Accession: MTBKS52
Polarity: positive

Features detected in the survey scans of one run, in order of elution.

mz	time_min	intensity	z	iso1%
692.692	17.45	7.6e1	-	-
740.680	17.45	4.2e1	-	-
401.930	17.45	3.7e1	-	-
478.439	17.45	3.1e1	-	-
670.617	17.45	7.2e1	-	-
714.666	17.45	5.9e1	-	-
573.512	17.45	5.4e1	-	-
728.700	17.45	4.9e1	-	-
683.624	17.45	4.8e1	-	-
559.493	17.45	4.6e1	-	-
146.981	17.45	3.7e1	-	-
693.590	17.45	2.9e1	-	-
425.361	17.45	2.8e1	-	-
733.747	17.45	2.7e1	-	-
493.442	17.45	2.5e1	-	-
628.580	17.46	7.2e1	-	-
597.605	17.46	6.2e1	-	-
742.503	17.46	5.1e1	-	-
469.919	17.46	4.8e1	-	-
694.497	17.46	3.7e1	-	-
906.827	17.46	3.3e1	-	-
721.743	17.46	2.9e1	-	-
486.492	17.46	2.6e1	-	-
773.772	17.46	2.4e1	-	-
685.626	17.47	5.4e1	-	-
523.497	17.47	5.1e1	-	-
533.470	17.47	4.9e1	-	-
470.463	17.47	3.7e1	-	-
748.747	17.47	3.7e1	-	-
750.531	17.47	2.5e1	-	-
687.647	17.48	6.5e1	-	-
572.512	17.48	5.8e1	-	-
802.780	17.48	4.7e1	-	-
763.505	17.48	3.2e1	-	-
529.432	17.48	2.7e1	-	-
571.619	17.48	1.8e1	-	-
639.648	17.49	5.2e1	-	-
494.459	17.49	4.6e1	-	-
599.518	17.49	4.5e1	-	-
507.466	17.49	4.4e1	-	-
480.454	17.49	3.8e1	-	-
870.769	17.49	3.3e1	-	-
530.829	17.49	3.2e1	-	-
466.434	17.49	2.9e1	-	-
615.556	17.50	6.9e1	-	-
539.534	17.50	6.5e1	-	-
720.712	17.50	6.0e1	-	-
525.512	17.50	5.3e1	-	-
689.656	17.50	4.7e1	-	-
639.524	17.50	3.4e1	-	-
527.534	17.50	3.3e1	-	-
472.482	17.50	2.4e1	-	-
575.524	17.50	7.3e1	-	-
551.526	17.50	6.9e1	-	-
629.567	17.50	6.4e1	-	-
597.608	17.50	6.3e1	-	-
657.600	17.50	6.3e1	-	-
679.682	17.50	5.2e1	-	-
484.476	17.50	4.4e1	-	-
468.441	17.50	3.2e1	-	-
479.426	17.50	2.3e1	-	-
147.933	17.50	1.7e1	-	-
637.638	17.51	7.7e1	-	-
575.532	17.51	7.1e1	-	-
569.571	17.51	7.1e1	-	-
734.740	17.51	7.0e1	-	-
537.510	17.51	6.3e1	-	-
586.525	17.51	6.2e1	-	-
545.470	17.51	4.5e1	-	-
715.678	17.51	3.9e1	-	-
741.861	17.51	3.6e1	-	-
513.517	17.51	3.2e1	-	-
665.560	17.51	2.9e1	-	-
438.395	17.51	2.2e1	-	-
471.347	17.51	1.8e1	-	-
706.698	17.52	7.2e1	-	-
520.485	17.52	6.8e1	-	-
555.562	17.52	5.4e1	-	-
494.469	17.52	4.9e1	-	-
681.589	17.52	3.7e1	-	-
700.664	17.53	7.2e1	-	-
657.592	17.53	7.0e1	-	-
537.911	17.53	3.0e1	-	-
495.465	17.53	2.4e1	-	-
486.484	17.53	2.3e1	-	-
667.632	17.54	7.8e1	-	-
645.602	17.54	7.6e1	-	-
549.509	17.54	6.7e1	-	-
506.467	17.54	5.6e1	-	-
547.496	17.54	5.6e1	-	-
691.666	17.54	5.5e1	-	-
557.470	17.54	5.1e1	-	-
585.498	17.54	4.5e1	-	-
647.610	17.55	7.6e1	-	-
702.682	17.55	7.6e1	-	-
508.481	17.55	7.1e1	-	-
629.562	17.55	5.9e1	-	-
730.706	17.55	5.0e1	-	-
748.734	17.55	4.1e1	-	-
484.489	17.55	4.1e1	-	-
1042.778	17.55	2.1e1	-	-
149.929	17.55	1.7e1	-	-
661.626	17.56	7.5e1	-	-
704.687	17.56	6.9e1	-	-
498.498	17.56	5.9e1	-	-
682.655	17.56	5.5e1	-	-
533.475	17.56	4.5e1	-	-
544.481	17.56	4.0e1	-	-
546.500	17.56	6.0e1	-	-
421.330	17.56	5.4e1	-	-
701.655	17.56	5.2e1	-	-
626.666	17.56	3.9e1	-	-
487.364	17.56	3.8e1	-	-
625.527	17.56	3.2e1	-	-
809.842	17.56	2.8e1	-	-
675.654	17.57	5.7e1	-	-
722.702	17.57	5.5e1	-	-
784.732	17.57	2.5e1	-	-
585.605	17.57	2.1e1	-	-
197.971	17.57	2.0e1	-	-
243.945	17.57	1.7e1	-	-
571.498	17.58	3.8e1	-	-
479.433	17.58	1.9e1	-	-
464.429	17.58	1.9e1	-	-
598.832	17.58	1.6e1	-	-
575.522	17.59	5.4e1	-	-
482.466	17.59	3.5e1	-	-
313.233	17.59	2.6e1	-	-
495.477	17.59	2.4e1	-	-
619.593	17.60	7.5e1	-	-
665.655	17.60	6.5e1	-	-
547.489	17.60	5.4e1	-	-
447.900	17.60	2.3e1	-	-
767.743	17.60	2.2e1	-	-
341.261	17.60	2.1e1	-	-
583.875	17.60	2.1e1	-	-
355.282	17.60	2.0e1	-	-
645.601	17.61	6.9e1	-	-
100.111	17.61	4.4e1	-	-
157.083	17.61	3.7e1	-	-
393.306	17.61	2.2e1	-	-
483.466	17.61	2.0e1	-	-
294.932	17.61	1.8e1	-	-
442.437	17.61	1.6e1	-	-
781.176	17.61	4.4e1	-	-
710.652	17.61	3.7e1	-	-
406.334	17.61	3.1e1	-	-
542.471	17.61	2.0e1	-	-
511.487	17.62	3.5e1	-	-
227.954	17.62	2.1e1	-	-
105.956	17.62	1.6e1	-	-
625.636	17.63	5.1e1	-	-
699.629	17.63	4.7e1	-	-
839.816	17.63	3.4e1	-	-
803.781	17.63	2.6e1	-	-
938.775	17.64	4.8e1	-	-
401.938	17.64	4.3e1	-	-
1074.749	17.64	3.8e1	-	-
525.520	17.64	3.5e1	-	-
530.841	17.64	3.0e1	-	-
530.463	17.64	2.7e1	-	-
513.520	17.64	2.6e1	-	-
543.446	17.64	2.6e1	-	-
431.920	17.64	2.3e1	-	-
414.273	17.64	1.7e1	-	-
671.607	17.65	6.0e1	-	-
1081.791	17.65	3.2e1	-	-
529.444	17.65	2.5e1	-	-
774.731	17.65	2.4e1	-	-
1076.765	17.65	2.2e1	-	-
1112.791	17.65	1.6e1	-	-
1178.773	17.66	7.5e1	-	-
686.637	17.66	7.2e1	-	-
570.486	17.66	3.2e1	-	-
1518.703	17.66	2.6e1	-	-
1346.705	17.66	2.5e1	-	-
808.801	17.66	2.3e1	-	-
716.681	17.67	5.2e1	-	-
605.898	17.67	5.0e1	-	-
541.537	17.67	4.4e1	-	-
673.887	17.67	4.3e1	-	-
556.567	17.67	4.2e1	-	-
750.747	17.67	3.7e1	-	-
326.880	17.67	2.7e1	-	-
940.813	17.67	2.5e1	-	-
645.589	17.67	7.2e1	-	-
809.848	17.67	6.3e1	-	-
1246.763	17.67	5.6e1	1	34
870.766	17.67	5.4e1	-	-
558.496	17.67	4.2e1	-	-
1081.821	17.67	3.5e1	-	-
469.923	17.68	6.2e1	-	-
682.638	17.68	6.0e1	-	-
533.486	17.68	4.6e1	-	-
855.823	17.68	2.7e1	-	-
796.753	17.68	2.3e1	-	-
464.417	17.68	2.1e1	-	-
673.633	17.69	6.6e1	-	-
526.521	17.69	6.0e1	-	-
406.328	17.69	4.9e1	-	-
